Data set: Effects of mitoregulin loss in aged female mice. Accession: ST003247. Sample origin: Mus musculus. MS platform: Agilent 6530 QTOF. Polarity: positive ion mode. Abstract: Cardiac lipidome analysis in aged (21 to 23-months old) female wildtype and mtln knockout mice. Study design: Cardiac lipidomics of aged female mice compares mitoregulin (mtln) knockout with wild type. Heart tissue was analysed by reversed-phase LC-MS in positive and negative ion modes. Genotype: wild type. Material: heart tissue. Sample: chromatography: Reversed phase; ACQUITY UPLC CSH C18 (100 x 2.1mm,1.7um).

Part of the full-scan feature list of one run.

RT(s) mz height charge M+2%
214 504.320 2.0e3 - -
215 395.246 7.9e3 3 -
215 574.371 3.4e3 2 -
215 512.338 2.1e3 - -
216 1183.711 1.2e4 1 61
216 705.436 2.2e3 3 -
216 591.854 2.3e3 - -
216 378.334 2.2e3 - -
217 427.303 1.4e4 - -
217 405.291 3.0e3 - -
217 338.341 2.5e3 - -
218 326.304 4.6e3 - -
218 748.957 3.9e3 2 -
218 454.322 2.7e3 - -
218 422.347 2.5e3 1 -
218 598.391 2.3e3 - -
218 387.310 2.0e3 - -
219 497.288 2.1e4 1 14
219 381.300 1.7e4 1 -
219 504.388 1.6e4 1 -
219 560.452 1.3e4 1 8
219 399.310 8.5e3 - -
219 465.336 7.6e3 - -
219 256.263 7.6e3 1 -
219 558.436 7.2e3 1 -
219 503.355 4.1e3 - -
219 532.417 3.6e3 1 -
219 472.973 2.9e3 3 -
219 518.394 2.7e3 - -
219 1416.897 2.5e3 1 46
219 400.325 2.4e3 - -
219 466.347 2.1e3 - -
219 490.375 2.0e3 - -
219 708.955 2.1e4 2 -
219 720.449 3.1e3 3 -
219 541.049 2.3e3 - -
219 746.485 2.3e3 - -
219 532.009 2.3e3 - -
219 608.391 2.1e3 - -
219 240.150 1.8e3 - -
220 117.055 2.2e3 - -
220 587.377 2.1e3 - -
220 796.516 1.9e3 2 -
221 1117.610 1.2e4 1 26
221 710.413 5.0e3 - -
221 1290.627 3.4e3 1 -
221 1112.655 2.8e3 - -
221 711.402 2.3e3 - -
221 752.443 2.2e3 - -
221 351.246 2.0e3 - -
221 550.372 1.8e3 - -
221 637.306 1.9e4 1 9
221 682.366 1.1e4 1 13
221 675.262 6.0e3 1 -
221 736.412 5.0e3 - -
221 1360.706 3.6e3 1 -
221 658.423 2.4e3 - -
221 531.676 2.4e3 - -
222 635.092 6.5e3 - -
223 554.706 2.3e3 - -
224 454.388 1.1e4 1 -
224 476.572 5.4e3 - -
224 487.330 2.0e3 - -
224 410.019 3.8e3 2 -
224 1001.562 2.9e3 - -
224 649.434 2.5e3 3 -
224 476.822 2.3e3 - -
224 776.831 1.9e3 - -
225 283.264 2.8e4 1 -
225 343.285 1.4e4 1 -
225 546.020 1.4e4 1 -
225 634.758 1.1e4 - -
225 803.008 9.6e3 2 -
225 535.676 6.9e3 3 -
225 265.252 3.1e3 - -
226 546.687 1.3e4 3 -
226 818.525 1.2e4 2 -
226 679.419 4.1e3 - -
226 635.423 3.7e3 - -
226 409.767 3.5e3 - -
226 349.290 2.2e3 - -
226 554.375 1.9e3 - -
226 500.275 7.8e3 2 -
226 674.462 5.2e3 1 -
226 405.278 3.8e3 - -
226 999.535 3.5e3 1 -
226 410.269 3.3e3 - -
226 465.322 2.3e3 - -
226 695.395 2.1e3 - -
227 431.337 1.1e4 1 11
227 469.295 9.3e3 1 15
227 413.327 9.2e3 1 -
227 476.070 6.4e3 - -
227 525.689 2.6e3 - -
227 541.042 2.4e3 - -
227 692.423 2.1e3 - -
227 541.358 1.9e3 - -
227 534.027 1.9e3 3 -
228 437.347 4.7e3 1 -
228 806.647 3.1e3 1 -
228 758.462 2.7e3 3 -
228 569.356 2.1e3 - -
229 395.362 2.7e3 - -
229 282.279 2.0e4 - -
229 455.457 1.6e4 1 -
229 700.407 7.2e3 1 -
229 356.351 5.7e3 1 -
229 399.393 4.4e3 - -
229 261.131 2.3e3 - -
229 317.145 2.0e3 - -
229 493.320 1.9e3 - -
230 547.365 7.0e3 - -
230 392.294 6.4e3 1 -
230 729.647 3.0e3 - -
230 619.748 2.5e3 - -
230 649.100 2.5e3 - -
230 427.423 2.0e3 - -
230 407.754 1.9e3 - -
230 770.485 1.9e3 1 -
231 336.326 2.7e4 1 6
231 546.865 5.4e3 - -
231 212.200 5.4e3 - -
231 549.353 4.7e3 - -
231 537.651 2.1e3 3 -
231 555.041 2.1e3 - -
231 437.895 2.0e3 - -
231 228.196 6.8e3 - -
231 263.180 4.4e3 - -
231 360.345 3.2e3 - -
231 805.973 3.0e3 2 -
231 434.280 1.9e3 - -
231 564.369 1.9e3 - -
232 283.176 4.0e3 1 -
232 714.471 2.5e3 - -
233 728.817 4.8e3 - -
233 951.131 3.5e3 2 -
233 691.529 3.1e3 - -
233 394.286 2.2e3 - -
233 223.124 1.8e3 - -
234 331.284 2.1e4 1 -
234 683.543 1.4e4 1 -
234 348.311 1.2e4 - -
234 467.335 3.7e3 - -
234 313.274 3.7e3 - -
234 349.310 2.8e3 - -
234 140.068 2.2e3 - -
234 686.564 1.9e3 - -
234 531.279 1.8e4 1 -
234 437.195 1.4e4 1 -
234 553.256 6.0e3 1 -
234 880.557 3.4e3 - -
234 366.334 3.2e3 - -
234 814.499 2.6e3 - -
234 1092.719 2.1e3 2 -
235 767.493 6.8e3 - -
235 415.340 3.1e3 - -
235 1149.734 2.4e3 2 -
235 388.320 2.2e3 - -
235 488.309 2.2e3 - -
235 768.514 2.2e3 - -
236 729.151 6.5e3 3 -
236 422.399 6.3e3 1 -
236 380.352 3.1e3 - -
236 547.617 2.8e3 - -
236 687.115 2.8e3 3 -
236 686.458 1.9e3 - -
236 575.624 7.4e3 - -
236 538.386 7.0e3 - -
236 729.816 2.6e3 - -
236 515.336 2.3e3 - -
237 505.381 3.8e3 - -
237 471.798 3.1e3 2 -
237 599.390 2.7e3 - -
237 942.584 2.7e3 1 55
237 576.352 2.4e3 - -
238 504.389 1.2e4 - -
238 767.830 3.7e3 - -
238 643.756 3.1e3 3 -
238 686.785 2.3e3 - -
238 353.336 2.2e3 - -
238 766.827 6.3e3 3 -
238 575.874 6.0e3 - -
238 649.067 4.6e3 1 -
238 358.367 4.4e3 - -
238 881.057 3.4e3 2 -
238 351.253 2.2e3 - -
238 973.084 2.2e3 2 -
239 308.295 1.6e4 1 -
239 682.440 3.9e3 - -
239 587.708 3.8e3 3 -
239 460.274 3.4e3 - -
239 576.125 3.0e3 - -
239 554.175 2.5e3 - -
239 512.337 2.4e3 - -
239 536.356 1.9e3 - -
240 256.226 1.2e4 1 -
240 433.243 7.0e3 - -
240 547.115 6.5e3 - -
240 330.336 3.3e3 - -
240 553.366 2.5e3 - -
